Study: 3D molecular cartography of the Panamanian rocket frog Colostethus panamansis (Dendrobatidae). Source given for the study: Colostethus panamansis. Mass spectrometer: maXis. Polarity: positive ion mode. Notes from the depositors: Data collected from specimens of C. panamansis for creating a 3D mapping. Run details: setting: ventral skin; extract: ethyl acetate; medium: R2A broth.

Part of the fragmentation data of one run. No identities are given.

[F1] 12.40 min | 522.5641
95.086 226
123.042 217
123.079 332
160.036 255
175.143 204
182.089 219
217.186 195
220.100 224
260.133 213
267.197 213
270.311 999
347.190 259
373.181 250
478.250 204

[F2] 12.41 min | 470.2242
123.041 92
123.119 78
185.095 83
223.117 77
280.161 73
305.027 100
315.110 73
344.179 75
359.155 110
367.220 67
376.319 999
377.322 167
412.293 96
467.344 79

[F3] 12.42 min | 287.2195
109.098 271
121.101 188
125.082 161
145.099 264
161.094 247
165.123 147
166.128 179
167.118 207
168.099 352
180.146 169
199.146 157
204.146 189
207.152 196
225.161 999

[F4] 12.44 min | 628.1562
167.056 117
223.064 586
225.043 368
281.052 122
285.010 437
299.062 637
300.064 176
303.020 155
355.070 999
356.071 360
357.068 161
359.029 317
371.100 171
373.084 114

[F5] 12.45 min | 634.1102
223.063 477
225.055 447
285.009 348
287.006 252
299.064 329
300.066 294
301.060 341
302.062 240
355.070 431
356.071 559
357.066 999
358.069 542
359.064 257
361.023 301

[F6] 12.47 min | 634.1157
223.061 344
224.061 220
225.063 741
227.040 272
287.008 397
299.061 347
300.066 369
301.059 404
302.061 291
357.069 999
358.072 457
359.064 464
361.016 317
374.088 332

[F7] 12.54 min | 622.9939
125.994 89
269.936 96
289.944 98
309.952 90
331.956 110
393.970 129
413.973 107
415.972 102
455.989 167
475.989 196
477.992 509
540.003 999
541.024 214
558.019 319

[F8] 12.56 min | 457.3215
98.100 633
102.093 816
105.071 523
165.091 889
197.082 931
221.162 513
257.083 513
307.145 612
313.176 737
383.193 999
398.297 628
399.281 675
401.222 523
455.205 507

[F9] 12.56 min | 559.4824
123.116 161
136.063 999
205.139 172
235.147 148
282.059 154
300.073 153
337.292 151
357.078 170
376.323 148
459.385 147
488.359 456
515.307 153
517.294 155
556.427 398

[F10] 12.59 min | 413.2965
112.081 500
121.099 321
123.043 482
155.067 300
165.095 321
179.073 435
207.102 532
209.078 571
220.153 346
236.119 321
267.123 407
279.126 325
355.229 999
376.332 478

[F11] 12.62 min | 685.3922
123.042 874
143.068 459
161.085 365
163.076 723
181.085 373
191.069 400
251.159 408
289.059 385
325.271 494
495.271 571
497.272 999
552.337 852
553.347 470
665.413 435

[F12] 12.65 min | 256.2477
101.096 234
102.093 956
130.123 206
135.121 192
137.103 292
138.097 192
158.150 290
167.070 198
182.083 300
195.139 208
210.109 402
211.148 206
212.129 999
254.189 206

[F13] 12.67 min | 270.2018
103.130 34
105.069 43
126.091 44
140.107 244
150.097 33
167.119 120
168.103 312
179.119 46
190.132 33
207.147 291
224.130 51
225.159 999
226.146 148
230.147 36

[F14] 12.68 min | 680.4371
123.040 55
439.201 234
495.266 899
496.268 317
551.326 999
552.331 242
553.329 79
607.389 755
608.395 206
609.406 58
663.452 461
664.456 191
677.438 50
678.508 60

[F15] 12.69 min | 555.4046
136.062 999
137.066 59
148.062 53
204.125 124
209.195 36
223.091 40
335.295 105
352.321 39
353.324 33
470.346 56
487.373 372
488.377 162
489.372 38
552.644 48

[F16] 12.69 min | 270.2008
98.059 51
122.104 50
123.080 47
126.091 158
140.106 328
150.093 49
167.118 212
168.102 779
169.087 115
180.139 68
207.150 325
224.126 109
225.160 999
226.157 208

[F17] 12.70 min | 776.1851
167.054 133
223.063 420
225.041 193
285.010 176
299.062 524
355.068 999
356.071 258
357.067 158
359.027 458
371.101 248
372.097 111
373.085 141
429.089 272
430.088 110

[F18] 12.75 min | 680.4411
121.067 73
439.202 311
495.266 870
496.269 339
497.272 98
551.328 999
552.331 348
591.286 89
607.393 560
608.390 332
663.459 347
664.454 294
665.468 107
678.505 114

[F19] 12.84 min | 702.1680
167.053 186
223.064 357
225.041 439
281.053 181
299.058 999
341.018 146
355.072 726
356.069 460
357.068 208
359.026 383
371.099 339
373.082 143
376.325 150
429.095 337

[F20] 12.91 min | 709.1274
224.064 104
225.062 206
287.007 138
299.061 102
301.063 137
355.070 157
356.074 133
357.070 245
358.069 127
359.058 115
361.026 153
362.028 98
431.089 122
707.167 999

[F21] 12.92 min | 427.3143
101.080 425
121.066 520
123.121 479
204.097 461
207.093 421
209.078 878
219.095 439
221.120 515
247.181 439
247.250 555
280.153 631
283.117 703
298.165 999
310.108 425

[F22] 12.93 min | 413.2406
123.044 139
145.103 87
160.081 199
166.054 91
183.060 93
189.015 579
194.092 91
209.084 170
301.141 999
302.140 315
302.185 95
311.195 133
323.143 94
411.214 112

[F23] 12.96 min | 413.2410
109.103 15
123.079 20
144.083 73
171.005 69
189.015 532
190.021 47
209.081 30
301.140 999
302.142 68
303.144 19
319.144 34
357.136 17
411.194 42
411.307 15

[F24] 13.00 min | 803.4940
189.018 29
189.082 29
249.108 25
301.143 139
302.157 31
413.176 36
413.265 999
414.267 191
415.271 69
443.199 26
451.203 25
799.728 25
801.377 30
801.596 52

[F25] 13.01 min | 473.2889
167.102 99
177.075 88
249.067 381
291.116 84
301.143 79
305.132 964
306.140 208
307.134 162
347.179 140
361.193 999
362.197 375
413.268 140
417.254 332
471.325 266

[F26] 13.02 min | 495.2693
95.087 475
121.102 432
123.041 881
125.070 470
151.072 445
237.112 999
257.253 437
281.137 441
297.138 411
336.229 416
381.293 815
437.282 437
439.291 978
493.332 416

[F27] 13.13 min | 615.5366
147.004 718
171.155 783
193.085 718
195.099 999
197.130 675
235.131 633
263.131 690
431.404 682
453.367 747
503.417 640
559.519 876
560.515 834
613.441 711
613.562 640

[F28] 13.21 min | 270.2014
98.060 52
140.109 195
167.119 245
168.103 504
169.085 82
169.103 77
207.149 222
208.157 71
212.132 54
224.127 82
225.159 999
226.161 227
227.158 48
230.136 53

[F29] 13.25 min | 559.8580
133.087 999
159.095 281
187.148 261
188.102 347
283.180 281
333.193 284
377.205 345
379.092 276
499.216 261
529.370 332
557.344 360
557.412 796
557.459 553
557.523 423

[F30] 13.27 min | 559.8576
123.042 260
133.088 932
177.112 999
181.084 182
221.136 321
255.122 224
269.134 215
283.177 194
289.159 183
333.191 187
377.208 366
481.275 234
487.357 195
557.414 206

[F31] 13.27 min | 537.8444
102.069 197
133.087 453
141.165 211
144.079 406
155.174 214
177.112 643
191.177 237
282.276 999
283.176 218
333.191 211
377.213 346
423.123 335
525.296 252
535.317 245

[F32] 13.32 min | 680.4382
439.204 212
440.207 45
495.266 997
496.270 230
497.273 46
551.329 999
552.332 381
553.332 68
607.391 704
608.394 269
609.403 89
663.453 379
664.459 147
665.462 47

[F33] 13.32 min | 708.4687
439.206 109
440.205 44
495.265 742
496.270 268
497.263 92
551.327 999
552.332 356
553.353 52
607.392 732
608.394 309
663.452 528
664.458 249
665.457 58
687.429 63

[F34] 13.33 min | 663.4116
383.139 124
439.204 373
440.206 68
441.212 30
495.266 999
496.267 330
497.275 48
551.328 612
552.333 198
553.336 30
606.387 32
607.388 329
608.397 77
609.401 45

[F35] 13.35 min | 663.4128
307.112 18
383.141 63
384.139 18
439.205 293
440.208 56
441.211 20
495.265 999
496.269 247
497.272 63
551.327 428
552.329 154
553.337 41
607.391 281
608.398 124

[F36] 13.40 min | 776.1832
223.064 282
225.042 158
281.052 126
285.010 271
299.062 626
301.059 134
355.070 999
356.069 359
357.067 232
359.030 297
360.033 134
371.101 328
373.084 166
429.086 210

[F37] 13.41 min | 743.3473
187.035 35
205.046 42
237.113 38
254.815 38
255.020 38
329.031 36
330.211 35
347.143 38
381.200 46
385.156 38
685.437 999
686.440 305
686.519 59
687.452 140

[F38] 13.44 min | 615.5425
102.128 559
112.051 519
200.861 553
205.126 700
219.170 565
242.287 508
252.123 548
265.018 491
266.175 999
297.128 565
376.331 632
461.354 497
555.317 519
613.518 531

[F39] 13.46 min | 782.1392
223.065 425
285.015 267
299.061 710
300.063 284
301.060 502
355.068 999
356.069 532
357.068 920
358.068 338
359.030 277
361.025 647
373.094 356
375.082 355
431.082 273

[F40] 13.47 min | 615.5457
153.078 328
161.123 305
177.018 376
209.075 444
234.020 318
241.070 305
265.103 278
266.179 999
269.133 312
293.093 359
331.186 308
376.316 454
441.300 335
559.463 295

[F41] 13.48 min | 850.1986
223.064 147
225.045 146
281.048 131
285.013 196
299.062 496
341.012 120
355.070 999
356.070 379
357.077 154
359.029 590
371.102 355
373.100 155
429.089 293
445.122 154

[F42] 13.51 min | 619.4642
266.175 999
267.179 99
353.963 109
376.321 760
377.323 182
393.962 107
475.997 104
477.993 204
540.010 316
559.527 152
615.588 92
616.578 673
617.486 127
617.581 199

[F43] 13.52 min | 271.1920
98.062 41
113.078 25
122.095 34
126.094 104
140.108 170
141.108 30
167.116 121
168.103 337
169.088 81
179.113 24
207.150 177
225.159 999
226.149 147
227.155 27

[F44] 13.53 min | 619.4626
266.171 995
267.179 301
376.315 874
377.315 126
393.976 113
413.985 130
455.990 134
477.989 163
540.008 315
558.015 162
559.518 121
616.492 119
616.577 999
617.594 221

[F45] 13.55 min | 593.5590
111.048 54
221.119 47
232.990 78
268.229 48
277.132 47
309.324 189
309.358 59
310.308 999
311.308 154
312.310 88
327.334 173
473.273 47
590.419 48
591.318 49

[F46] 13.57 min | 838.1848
167.057 330
225.043 259
239.094 823
240.095 284
241.095 292
299.060 795
300.064 396
301.059 709
355.070 821
356.068 805
357.067 999
358.070 411
359.026 276
361.027 292

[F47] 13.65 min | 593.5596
123.119 59
153.057 53
179.072 72
191.027 53
199.150 57
267.110 60
269.106 59
274.150 63
292.210 79
309.323 298
310.310 999
311.315 204
327.339 337
328.337 87

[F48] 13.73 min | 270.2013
95.087 82
98.064 144
124.116 71
126.093 47
140.108 153
142.118 46
167.117 144
168.103 533
207.148 296
208.155 81
224.127 70
225.161 999
226.144 346
227.147 70

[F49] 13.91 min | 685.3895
167.057 723
211.095 390
235.128 386
237.119 471
240.089 379
253.108 386
270.164 379
303.018 517
311.160 376
355.067 999
359.030 376
361.023 400
365.207 411
429.087 517

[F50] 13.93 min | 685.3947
111.087 329
131.007 306
164.086 329
201.069 667
225.046 474
239.093 364
239.118 372
273.182 999
316.201 375
360.025 430
499.386 424
553.337 297
615.570 606
683.341 312

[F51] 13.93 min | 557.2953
165.036 61
221.078 64
225.053 70
253.109 82
256.824 75
269.107 61
273.179 999
274.190 151
285.006 90
300.060 63
300.211 61
355.072 63
499.376 334
500.377 141

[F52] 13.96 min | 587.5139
106.075 725
137.061 783
138.061 849
149.094 882
195.098 999
222.107 791
241.098 983
253.105 774
287.053 783
323.128 824
331.170 766
359.225 791
499.494 841
530.996 808

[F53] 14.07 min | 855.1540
216.920 317
226.954 243
285.009 561
287.009 310
299.067 284
301.062 517
355.069 669
356.066 484
357.065 999
360.029 377
371.101 516
373.098 385
429.096 274
431.084 236

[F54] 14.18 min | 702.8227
158.965 221
226.952 999
227.956 42
228.959 16
294.939 28
362.927 123
363.922 21
430.914 87
498.897 20
566.895 16

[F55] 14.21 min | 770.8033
158.965 156
226.951 999
227.958 42
294.938 72
362.926 223
430.915 140
432.907 13
498.898 21
566.891 16
634.874 10

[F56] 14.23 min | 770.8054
131.005 24
133.090 24
158.963 113
200.972 24
226.951 999
227.950 35
242.922 26
294.940 116
362.923 198
422.885 27
430.914 87
566.922 33
632.387 31
634.878 24

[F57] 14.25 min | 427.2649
167.109 181
168.109 139
213.114 180
270.170 91
279.167 105
280.156 226
298.164 999
299.166 184
336.227 111
364.230 107
381.282 120
382.232 706
383.238 105
409.276 197

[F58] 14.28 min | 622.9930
289.946 63
291.948 69
331.955 120
351.958 79
393.972 170
413.977 116
415.968 110
455.990 113
457.982 92
475.993 143
477.988 360
540.004 999
541.004 115
558.015 328

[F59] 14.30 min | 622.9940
125.992 109
274.933 110
331.959 145
351.958 88
393.979 183
413.974 146
415.972 205
455.991 180
475.992 282
477.986 523
478.987 80
540.004 999
541.007 137
558.016 262

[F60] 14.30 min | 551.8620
101.111 492
123.044 328
133.090 999
164.998 381
177.121 388
210.117 334
290.088 312
309.094 457
309.194 350
377.212 454
385.366 315
431.278 523
549.313 504
550.322 593

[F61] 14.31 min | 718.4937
97.103 84
135.119 52
149.134 58
184.076 53
239.234 55
244.859 50
336.993 54
349.270 45
577.466 52
577.516 999
578.521 390
579.537 125
580.104 48
663.959 46

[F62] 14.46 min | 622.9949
287.949 59
289.941 102
311.950 59
331.953 104
393.971 236
413.977 127
415.974 129
455.987 248
475.989 182
477.992 441
540.006 999
541.011 124
558.016 323
559.026 62

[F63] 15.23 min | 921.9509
453.897 390
471.570 327
554.429 477
620.176 394
620.946 336
622.028 688
643.992 999
670.803 381
725.975 323
726.794 332
729.029 332
791.773 398
801.778 373
846.544 352

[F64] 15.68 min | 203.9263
142.935 97
148.960 126
149.910 276
164.093 116
165.920 120
166.905 104
166.947 223
167.919 999
168.918 216
183.933 98
184.956 266
185.928 482
186.935 204
187.916 101

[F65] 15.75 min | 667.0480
185.959 17
227.958 22
393.962 14
409.810 15
415.974 19
504.733 18
505.731 17
540.005 108
558.021 31
585.719 23
619.305 14
622.029 999
623.032 142
624.037 65

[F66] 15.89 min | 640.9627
349.001 316
389.904 357
391.862 301
394.781 371
436.755 275
451.206 290
467.800 330
501.689 271
506.153 371
541.753 267
550.954 349
562.024 423
591.757 290
602.023 999

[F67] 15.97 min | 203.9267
116.973 170
132.903 167
132.963 174
149.026 203
149.906 457
150.913 176
160.020 165
166.944 192
167.915 999
177.916 288
184.947 185
185.930 887
186.051 161
186.935 562

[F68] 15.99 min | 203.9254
97.065 202
149.907 271
158.061 235
160.928 230
164.931 221
167.917 999
168.922 576
177.920 226
179.053 204
184.955 346
185.928 932
186.931 646
188.952 194
201.943 730

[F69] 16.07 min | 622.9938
289.944 70
331.955 136
351.961 90
353.958 61
393.969 212
413.977 141
415.971 145
455.988 204
457.982 53
475.994 231
477.989 357
540.006 999
541.009 112
558.018 278

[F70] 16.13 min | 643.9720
210.090 247
298.985 257
392.973 272
445.835 223
450.777 259
461.865 218
477.969 218
505.142 221
521.692 189
549.304 304
602.023 999
613.630 187
619.943 205
638.977 205

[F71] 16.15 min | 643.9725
201.994 179
292.108 173
359.967 151
397.007 147
410.980 153
503.766 230
526.670 149
530.303 167
557.636 137
582.055 195
602.021 999
603.034 212
606.000 201
613.303 179

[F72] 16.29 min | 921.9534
301.081 354
516.816 366
517.823 400
555.987 358
583.703 503
602.015 337
622.035 928
623.036 345
629.755 308
644.008 999
659.557 337
743.621 420
790.011 350
810.653 391

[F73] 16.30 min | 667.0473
256.883 12
415.958 14
455.985 24
477.989 30
513.724 14
519.978 13
540.009 117
558.009 18
601.885 12
602.036 15
622.028 999
623.034 164
624.029 21
629.683 12

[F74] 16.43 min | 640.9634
226.929 312
249.961 328
372.969 332
496.964 296
500.466 424
582.041 308
602.003 959
602.041 999
623.126 316

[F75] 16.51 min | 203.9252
107.084 375
139.963 302
144.047 293
149.905 296
150.914 287
167.921 554
168.922 531
169.909 279
169.924 314
184.953 273
185.926 999
186.930 560
186.952 273
201.974 279

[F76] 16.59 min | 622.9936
289.943 76
290.928 52
331.954 118
351.960 89
393.970 254
413.976 171
415.972 153
455.987 185
457.983 57
475.993 219
477.988 410
540.006 999
541.009 120
558.016 347

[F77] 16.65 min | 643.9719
329.838 393
413.021 367
455.975 345
466.727 296
490.825 314
492.728 296
549.831 340
562.017 301
600.745 331
602.019 848
603.025 999
611.755 292

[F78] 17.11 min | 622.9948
289.944 64
331.954 119
351.963 74
353.956 52
393.970 236
413.976 168
415.973 162
455.986 178
457.983 54
475.995 203
477.990 389
540.006 999
541.007 118
558.018 313

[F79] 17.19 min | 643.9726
167.053 778
218.028 456
290.963 751
394.784 597
435.684 463
494.872 603
506.831 489
509.820 463
529.005 463
539.994 945
597.966 516
598.648 449
602.009 999

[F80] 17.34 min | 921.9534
285.110 325
315.890 385
443.318 281
512.749 337
541.647 329
548.834 293
603.021 309
622.031 999
680.884 329
689.808 281
779.589 285
783.030 357
789.957 497
860.611 269

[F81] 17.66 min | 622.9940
289.945 49
291.938 44
331.954 115
351.960 87
393.971 234
413.976 141
415.971 140
455.987 197
457.982 68
475.994 213
477.989 372
540.006 999
541.009 97
558.015 301

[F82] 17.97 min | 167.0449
103.056 108
105.072 95
107.904 92
115.003 169
117.009 91
133.013 519
134.012 145
139.985 98
149.019 107
149.047 320
150.049 193
151.026 999
152.024 369
153.019 138

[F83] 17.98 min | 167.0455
102.972 44
115.005 59
119.001 36
120.085 35
133.013 416
134.015 98
135.009 67
140.008 51
149.048 97
150.049 38
151.024 999
152.023 119
153.006 84
153.027 36

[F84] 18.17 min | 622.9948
289.942 83
331.954 140
351.959 98
373.964 49
393.970 214
413.978 137
415.972 136
455.986 188
457.986 45
475.993 217
477.990 360
540.006 999
541.009 117
558.016 304

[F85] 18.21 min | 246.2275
100.078 526
123.120 622
142.015 431
149.095 472
167.918 592
184.208 437
199.061 448
228.229 999

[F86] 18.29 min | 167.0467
111.092 657
121.838 530
131.034 397
133.017 795
134.016 596
151.027 999
154.988 536

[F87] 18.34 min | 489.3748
194.078 94
197.923 66
222.102 83
235.240 68
261.156 82
285.144 71
337.128 68
369.275 70
426.337 128
444.349 999
445.362 171
446.355 102
460.218 82
479.324 73

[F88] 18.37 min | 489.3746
111.084 91
124.040 67
132.023 70
184.126 86
207.063 73
231.017 68
236.138 70
257.001 72
275.960 70
426.349 107
444.353 999
445.350 479
446.345 99
447.344 67

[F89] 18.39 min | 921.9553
135.100 635
231.846 663
235.128 585
303.080 699
321.000 621
361.146 706
371.988 564
439.045 557
449.115 749
453.048 599
495.705 549
497.970 606
561.754 606
644.014 999

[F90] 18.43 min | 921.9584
248.143 801
265.951 708
269.870 949
275.038 772
300.850 638
399.177 701
455.079 680
457.228 588
466.164 595
511.208 595
520.008 631
587.937 602
624.167 595
669.333 999

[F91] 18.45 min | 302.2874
102.090 557
103.058 500
103.936 359
109.102 416
136.981 355
138.094 351
151.080 313
180.104 336
240.909 408
255.150 339
259.043 450
268.984 332
284.300 999
284.998 328
